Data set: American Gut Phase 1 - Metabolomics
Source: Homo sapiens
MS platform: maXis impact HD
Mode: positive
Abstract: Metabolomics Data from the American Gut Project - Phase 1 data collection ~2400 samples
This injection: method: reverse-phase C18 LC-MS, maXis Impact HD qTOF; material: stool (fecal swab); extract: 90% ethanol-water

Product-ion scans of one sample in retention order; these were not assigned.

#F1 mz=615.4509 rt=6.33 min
MAJOR [> 20 %]: [227.200]
MINOR [≤ 20 %]: [228.203, 615.450, 597.420, 133.085, 89.059, 598.426]

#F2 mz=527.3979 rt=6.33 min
MAJOR [> 20 %]: [227.200]
MINOR [≤ 20 %]: [228.203, 509.370, 527.396, 510.372, 133.085, 89.059]

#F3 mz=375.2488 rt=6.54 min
MAJOR [> 20 %]: [375.252]
MINOR [≤ 20 %]: [299.229, 179.178, 95.083, 283.316, 257.222, 117.073, 106.962, 229.142, 76.037, 151.023, 239.198, 119.084, 193.199, 263.203, 372.784, 297.255, 105.066]

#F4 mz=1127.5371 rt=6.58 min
MAJOR [> 20 %]: [1127.526, 1125.539, 1067.517]
MINOR [≤ 20 %]: [707.374, 947.483, 1007.491, 183.113, 184.121, 385.302, 1070.532, 301.196, 829.346, 169.099, 850.507, 203.139, 303.183, 1069.523, 508.348, 720.331, 129.067, 145.095, 945.428, 1088.702, 638.229, 1067.582, 123.113, 199.108, 295.158, 424.263, 115.052, 148.122, 324.241, 1065.535, 1066.537, 800.903, 1124.552]

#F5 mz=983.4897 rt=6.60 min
MAJOR [> 20 %]: [981.504, 983.487]
MINOR [≤ 20 %]: [834.159, 741.435, 803.420, 980.490, 683.366, 801.429, 383.265, 925.459, 621.363, 681.378, 923.522, 743.406, 227.178, 739.387, 205.181, 692.251, 981.897, 863.465, 882.637, 921.486, 171.111, 178.110, 209.137, 241.196, 377.786, 457.165, 759.921, 563.332, 742.436, 119.083, 175.144, 213.172, 421.324, 451.362]

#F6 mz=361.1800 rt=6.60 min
MAJOR [> 20 %]: [361.176]
MINOR [≤ 20 %]: [123.118, 324.745, 301.099, 341.181, 95.076, 163.041, 318.993, 252.244, 223.204, 313.187, 216.091, 327.274]

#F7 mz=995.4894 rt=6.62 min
MAJOR [> 20 %]: [995.485]
MINOR [≤ 20 %]: [635.359, 935.443, 875.438, 575.326, 844.284, 513.271, 262.201, 815.422, 695.393, 759.419, 506.827, 816.421, 155.090, 169.087, 880.205, 993.543, 986.469, 165.089, 173.114, 515.313, 195.114, 145.100, 308.084, 670.898, 755.394, 283.267, 412.327, 491.302, 725.740, 756.413, 992.844, 199.147, 936.470, 936.993, 993.768]

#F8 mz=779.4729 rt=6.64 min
MAJOR [> 20 %]: [779.477]
MINOR [≤ 20 %]: [775.523, 776.485, 227.198, 777.513, 777.493, 289.195, 221.134, 161.115, 721.380, 228.202, 402.284, 97.062, 670.339, 253.253, 265.158, 292.186, 775.476, 603.301, 723.387, 777.367, 109.106, 206.112, 659.510, 89.058, 135.115, 187.150, 401.275, 734.477, 741.323, 752.494, 776.430, 665.816, 169.112, 242.282, 489.332]

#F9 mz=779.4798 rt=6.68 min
MAJOR [> 20 %]: [779.478]
MINOR [≤ 20 %]: [777.493, 775.488, 775.521, 227.197, 723.408, 721.388, 171.136, 722.372, 776.487, 144.075, 420.673, 500.796, 777.376, 185.129, 715.263, 369.210, 188.152, 664.379, 326.273, 397.249, 501.287, 187.152, 343.211, 777.967, 297.217, 113.129, 115.054, 527.299, 186.026, 776.939, 147.115, 335.269, 381.151, 663.361, 697.069]

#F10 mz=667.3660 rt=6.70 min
MAJOR [> 20 %]: [667.368, 607.349, 227.202, 665.384, 547.316, 325.274, 608.352]
MINOR [≤ 20 %]: [605.370, 664.362, 89.058, 326.284, 228.201, 367.260, 175.152, 665.455, 427.281, 133.084, 201.173, 487.305, 548.327, 609.370, 663.455, 489.327, 119.084, 177.113, 129.089, 195.105, 210.116, 122.075, 217.207, 465.206, 651.450, 87.042, 213.150, 204.008, 326.239]

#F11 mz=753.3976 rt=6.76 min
MAJOR [> 20 %]: [753.404, 749.468, 750.473, 751.419]
MINOR [≤ 20 %]: [751.474, 693.383, 694.389, 513.311, 573.340, 453.300, 633.347, 99.080, 743.420, 695.388, 199.131, 680.414, 133.083, 290.257, 483.277, 451.322, 173.130, 323.267, 689.430, 117.072, 692.399, 733.832, 307.266, 352.744, 515.330, 253.216, 372.248, 697.450, 318.689, 371.268, 702.811, 454.300]

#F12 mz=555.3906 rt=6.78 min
MAJOR [> 20 %]: [227.200, 553.298]
MINOR [≤ 20 %]: [255.228, 228.203, 555.388, 89.059, 231.208, 509.373, 379.287, 493.274, 228.171, 177.110, 553.248, 203.183, 319.263, 513.336, 258.227, 166.099, 259.237]

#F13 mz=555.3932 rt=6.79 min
MAJOR [> 20 %]: [227.200]
MINOR [≤ 20 %]: [228.202, 555.395, 255.230, 553.333, 133.089, 553.287, 257.226, 553.397, 247.209, 537.356, 493.266, 102.068, 227.032, 544.847, 89.058, 333.159, 553.857, 231.209, 111.867]

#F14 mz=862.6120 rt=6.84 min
MAJOR [> 20 %]: [255.231, 862.610, 256.233]
MINOR [≤ 20 %]: [89.060, 177.113, 133.084, 257.239, 845.573, 227.203]

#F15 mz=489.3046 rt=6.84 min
MAJOR [> 20 %]: [489.304, 255.229, 487.357]
MINOR [≤ 20 %]: [256.235, 133.084, 81.071, 188.101, 284.149, 486.827, 85.100, 97.101, 200.856, 271.199, 469.310, 471.298, 486.267, 353.272, 293.208, 144.075, 233.227, 485.299, 210.116, 402.859, 95.083, 450.655, 151.143, 227.208, 315.713, 464.277]

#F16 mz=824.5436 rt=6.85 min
MAJOR [> 20 %]: [824.543]
MINOR [≤ 20 %]: [820.590, 256.237, 255.229, 595.326, 257.237]

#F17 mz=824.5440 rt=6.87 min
MAJOR [> 20 %]: [824.543]
MINOR [≤ 20 %]: [255.228, 595.329, 256.234, 820.597, 821.586]

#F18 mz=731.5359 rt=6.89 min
MAJOR [> 20 %]: [255.232]
MINOR [≤ 20 %]: [256.235, 731.534, 713.507, 133.085, 89.059, 714.511, 507.279, 177.110]

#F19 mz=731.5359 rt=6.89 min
MAJOR [> 20 %]: [255.231, 731.536]
MINOR [≤ 20 %]: [256.235, 713.504, 133.085, 714.510, 89.058, 507.277]

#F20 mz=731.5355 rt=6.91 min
MAJOR [> 20 %]: [255.232]
MINOR [≤ 20 %]: [731.537, 256.236, 713.504, 133.085, 89.058, 177.111, 714.514]

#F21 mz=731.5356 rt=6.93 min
MAJOR [> 20 %]: [255.231, 731.536]
MINOR [≤ 20 %]: [256.235, 133.085, 89.059, 713.505, 177.111, 507.277, 714.511]

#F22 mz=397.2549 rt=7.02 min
MAJOR [> 20 %]: [397.259]
MINOR [≤ 20 %]: [368.012, 231.094, 211.149, 232.082, 201.071, 298.966, 89.058, 109.100]

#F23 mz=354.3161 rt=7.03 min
MAJOR [> 20 %]: [331.304, 354.316]
MINOR [≤ 20 %]: [95.011, 75.025, 77.004, 121.063, 165.096, 205.159, 127.113, 313.293, 285.019, 88.024, 352.315, 106.075, 98.108, 127.981, 163.109, 147.081, 336.298, 329.281, 149.134, 218.921, 315.226, 81.067, 96.016, 132.084, 215.141, 247.167, 349.305, 223.176, 195.116, 333.297, 335.302, 129.068, 319.261, 332.306]

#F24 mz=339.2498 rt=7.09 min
MAJOR [> 20 %]: [339.253]
MINOR [≤ 20 %]: [138.131, 337.251, 107.083, 109.101, 305.284, 317.242, 260.128, 121.099, 87.043, 181.150, 185.096, 321.265]

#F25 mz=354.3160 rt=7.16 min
MAJOR [> 20 %]: [331.301, 354.318, 338.344, 313.294]
MINOR [≤ 20 %]: [97.098, 332.301, 113.075, 339.341, 131.097, 264.291, 121.068, 95.085, 175.115, 331.243, 333.304, 256.175, 156.137, 77.005, 139.111, 197.199, 111.124, 296.349, 170.153, 107.050, 135.120, 149.135, 288.245, 349.317, 89.041, 145.101, 147.086, 330.295, 349.285, 113.028, 184.170, 241.194]

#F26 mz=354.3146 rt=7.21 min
MAJOR [> 20 %]: [331.304, 313.295, 338.339, 83.083, 349.305]
MINOR [≤ 20 %]: [354.320, 161.099, 77.005, 332.301, 350.331, 75.025, 121.072, 148.083, 163.143, 315.987, 113.076, 293.288, 241.096, 352.265, 95.008, 131.086, 135.082, 241.910, 339.347, 303.266, 310.304, 289.263, 333.298, 296.280]

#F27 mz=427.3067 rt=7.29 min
MAJOR [> 20 %]: [427.305]
MINOR [≤ 20 %]: [308.252, 81.066, 247.245, 365.715, 425.281, 242.852, 258.131, 135.002, 109.095, 120.083, 221.156, 306.253, 366.180, 349.275, 425.353]

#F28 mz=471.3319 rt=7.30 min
MAJOR [> 20 %]: [471.326]
MINOR [≤ 20 %]: [87.042, 291.274, 388.301, 155.086, 108.083, 117.085, 227.200, 166.946, 227.165, 347.255, 317.992, 293.135, 433.304, 406.294, 443.053, 233.226, 355.330, 370.175, 149.133, 469.343, 453.334]

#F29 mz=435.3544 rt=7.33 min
MAJOR [> 20 %]: [98.983]
MINOR [≤ 20 %]: [377.267, 417.312, 98.957, 80.940, 139.896, 82.999, 95.085, 247.237, 267.176, 176.003, 433.155, 116.992, 318.243]

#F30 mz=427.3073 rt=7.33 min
MAJOR [> 20 %]: [427.301]
MINOR [≤ 20 %]: [177.100, 285.812, 115.067, 385.180, 391.473, 255.234, 341.215]

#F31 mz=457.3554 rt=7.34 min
MAJOR [> 20 %]: [275.278, 259.204, 179.141, 159.105, 122.106, 455.196, 455.334, 277.217, 439.843, 307.254, 419.243, 423.322, 384.275]

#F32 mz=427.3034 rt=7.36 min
MAJOR [> 20 %]: [427.299]
MINOR [≤ 20 %]: [81.069, 95.086, 267.209, 191.179, 193.050, 361.913, 124.083, 256.228, 425.127, 184.891, 289.224, 116.036, 161.131]

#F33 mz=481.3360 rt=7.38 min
MAJOR [> 20 %]: [283.263, 177.112, 133.085]
MINOR [≤ 20 %]: [284.265, 479.328, 89.057, 415.352, 102.068, 479.269, 124.080, 219.124, 243.210, 168.108, 134.096, 249.099, 276.148, 329.229, 470.316, 221.134, 115.077, 283.211, 329.296, 401.724, 479.080, 87.040, 127.148, 309.276, 161.125, 81.027, 269.249, 179.101, 242.212, 327.293]

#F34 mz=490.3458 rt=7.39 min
MAJOR [> 20 %]: [283.262, 488.300, 284.268, 488.796]
MINOR [≤ 20 %]: [89.058, 166.093, 133.084, 212.118, 172.148, 199.168, 373.228, 127.147, 198.924, 200.119, 333.192, 85.099, 83.086, 90.060, 171.132, 191.094, 465.258, 86.101, 186.993, 362.316, 87.038, 232.129, 424.337, 327.291, 449.297, 487.285, 177.106, 178.118, 456.168, 410.345, 470.315]

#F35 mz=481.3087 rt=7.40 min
MAJOR [> 20 %]: [481.306, 283.263]
MINOR [≤ 20 %]: [133.085, 284.266, 479.334, 89.059, 177.113, 239.237, 283.228, 240.237, 171.140, 90.065, 441.295, 283.196, 131.069, 91.063, 333.190, 478.828, 210.115, 265.161, 327.204, 98.104, 266.162, 470.318, 242.157, 85.100, 220.159, 282.320, 99.118, 163.147, 177.089, 194.058, 283.048, 393.205, 479.686]

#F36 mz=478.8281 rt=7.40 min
MAJOR [> 20 %]: [283.261, 133.083, 284.270]
MINOR [≤ 20 %]: [177.109, 144.077, 307.719, 80.054, 131.070, 277.095, 326.051, 265.150, 439.011, 470.250, 95.082, 219.133, 146.092, 178.109, 470.766, 115.075, 164.103, 239.233, 280.202, 199.121, 163.094, 209.177, 284.210, 96.084, 260.215, 333.179]

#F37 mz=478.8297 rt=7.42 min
MAJOR [> 20 %]: [283.264, 133.084]
MINOR [≤ 20 %]: [89.058, 284.259, 85.100, 81.070, 298.180, 255.228, 116.993, 124.079, 469.408, 109.099, 295.260, 256.229, 188.083, 239.244, 309.184, 308.229, 199.126, 139.149, 167.130, 169.036, 282.925, 267.148, 279.139, 354.221, 113.060]

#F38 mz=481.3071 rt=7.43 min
MAJOR [> 20 %]: [481.308, 283.261]
MINOR [≤ 20 %]: [284.266, 133.086, 89.058, 177.112, 155.096, 83.083, 479.343, 199.124, 87.041, 124.081, 221.143, 210.120, 307.215, 81.069, 239.240, 102.070, 241.257, 285.271, 441.276, 227.200, 470.310, 157.078, 159.102, 254.135, 307.724, 131.069, 190.119, 202.874, 280.995]

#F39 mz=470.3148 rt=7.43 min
MAJOR [> 20 %]: [283.263]
MINOR [≤ 20 %]: [284.267, 470.321, 85.103, 133.089, 397.267, 468.337, 389.092, 144.073, 285.264, 221.121, 371.244, 467.294, 115.051, 366.147, 81.066, 159.084, 166.086, 307.223, 167.131, 439.833, 137.111, 190.906, 377.216, 421.249, 83.083, 123.115, 188.098, 303.261, 452.083, 468.273, 89.058, 230.135, 109.093, 403.977, 423.362]

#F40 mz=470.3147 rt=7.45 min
MAJOR [> 20 %]: [283.261, 284.266, 470.310]
MINOR [≤ 20 %]: [251.151, 133.085, 221.130, 210.116, 425.737, 287.281, 467.037, 429.275, 307.219, 427.267, 188.069, 423.283, 89.057, 171.141, 447.223, 285.268, 95.070, 351.210, 185.053, 196.932, 284.222, 377.218, 415.252, 175.094, 240.223, 327.296, 395.313]
